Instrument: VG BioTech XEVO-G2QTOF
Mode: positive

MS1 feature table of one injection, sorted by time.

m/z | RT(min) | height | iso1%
128.969 | 13.21 | 1.7e2 | -
142.959 | 13.22 | 3.6e2 | -
236.939 | 13.22 | 1.7e2 | -
90.008 | 13.22 | 1.6e2 | -
185.964 | 13.22 | 1.4e2 | -
241.878 | 13.22 | 1.3e2 | -
97.966 | 13.23 | 2.6e2 | -
202.956 | 13.23 | 2.0e2 | -
172.957 | 13.23 | 1.5e2 | -
159.961 | 13.24 | 3.5e2 | -
112.955 | 13.24 | 2.2e2 | -
143.959 | 13.25 | 3.6e2 | -
184.981 | 13.25 | 3.1e2 | -
241.889 | 13.25 | 2.1e2 | -
180.987 | 13.25 | 2.0e2 | -
144.982 | 13.25 | 1.7e2 | -
234.944 | 13.25 | 1.7e2 | -
156.967 | 13.25 | 3.9e2 | -
147.932 | 13.28 | 1.5e2 | -
141.979 | 13.28 | 1.2e2 | -
111.982 | 13.29 | 1.6e2 | -
184.987 | 13.32 | 5.6e2 | -
199.994 | 13.32 | 2.3e2 | -
141.984 | 13.32 | 1.1e2 | -
202.951 | 13.32 | 2.9e2 | -
172.976 | 13.32 | 1.7e2 | -
137.962 | 13.32 | 1.3e2 | -
180.991 | 13.33 | 1.7e2 | -
111.018 | 13.34 | 3.0e2 | -
186.982 | 13.34 | 2.8e2 | -
145.925 | 13.34 | 1.6e2 | -
114.971 | 13.34 | 1.3e2 | -
131.928 | 13.34 | 1.2e2 | -
96.960 | 13.35 | 2.7e2 | -
163.939 | 13.35 | 2.6e2 | -
128.973 | 13.35 | 1.6e2 | -
186.987 | 13.35 | 1.4e2 | -
143.037 | 13.35 | 1.1e2 | -
154.988 | 13.36 | 3.1e2 | -
139.000 | 13.37 | 1.1e2 | -
140.989 | 13.38 | 1.5e2 | -
193.924 | 13.39 | 1.7e2 | -
184.984 | 13.40 | 5.8e2 | -
169.979 | 13.40 | 3.9e2 | -
89.504 | 13.40 | 1.6e2 | -
111.020 | 13.41 | 1.8e2 | -
201.956 | 13.41 | 1.2e2 | -
155.970 | 13.42 | 1.2e2 | -
145.954 | 13.45 | 2.3e2 | -
126.971 | 13.45 | 1.7e2 | -
140.995 | 13.45 | 1.6e2 | -
159.968 | 13.46 | 5.8e2 | 21
114.967 | 13.46 | 1.3e2 | -
110.022 | 13.46 | 1.3e2 | -
117.933 | 13.46 | 2.1e2 | -
184.962 | 13.46 | 2.0e2 | -
158.004 | 13.47 | 2.9e2 | -
153.125 | 13.47 | 1.5e2 | -
139.968 | 13.47 | 1.4e2 | -
200.972 | 13.47 | 1.2e2 | -
100.931 | 13.49 | 1.1e2 | -
182.964 | 13.52 | 3.2e2 | -
258.887 | 13.52 | 2.5e2 | -
186.979 | 13.52 | 2.1e2 | -
187.961 | 13.52 | 2.1e2 | -
183.984 | 13.52 | 1.7e2 | -
143.962 | 13.53 | 3.5e2 | -
241.888 | 13.53 | 1.4e2 | -
117.935 | 13.54 | 2.6e2 | -
112.957 | 13.54 | 1.7e2 | -
195.999 | 13.54 | 1.2e2 | -
142.989 | 13.54 | 1.2e2 | -
131.964 | 13.54 | 1.1e2 | -
193.923 | 13.55 | 1.2e2 | -
142.950 | 13.55 | 1.2e2 | -
263.863 | 13.55 | 1.1e2 | -
241.883 | 13.56 | 1.7e2 | -
187.963 | 13.56 | 1.7e2 | -
202.950 | 13.56 | 1.4e2 | -
140.998 | 13.56 | 1.1e2 | -
136.952 | 13.57 | 2.3e2 | -
186.982 | 13.57 | 2.1e2 | -
131.968 | 13.57 | 1.4e2 | -
199.991 | 13.57 | 1.2e2 | -
130.007 | 13.59 | 2.8e2 | -
258.884 | 13.59 | 2.5e2 | -
180.989 | 13.59 | 1.2e2 | -
114.971 | 13.60 | 1.2e2 | -
117.932 | 13.61 | 2.9e2 | -
171.992 | 13.62 | 1.6e2 | -
131.931 | 13.62 | 1.2e2 | -
137.964 | 13.62 | 1.1e2 | -
158.004 | 13.62 | 2.6e2 | -
263.866 | 13.63 | 1.8e2 | -
140.994 | 13.64 | 1.6e2 | -
117.938 | 13.64 | 2.8e2 | -
161.969 | 13.64 | 2.4e2 | -
183.983 | 13.64 | 1.5e2 | -
241.886 | 13.64 | 1.3e2 | -
107.950 | 13.65 | 2.7e2 | -
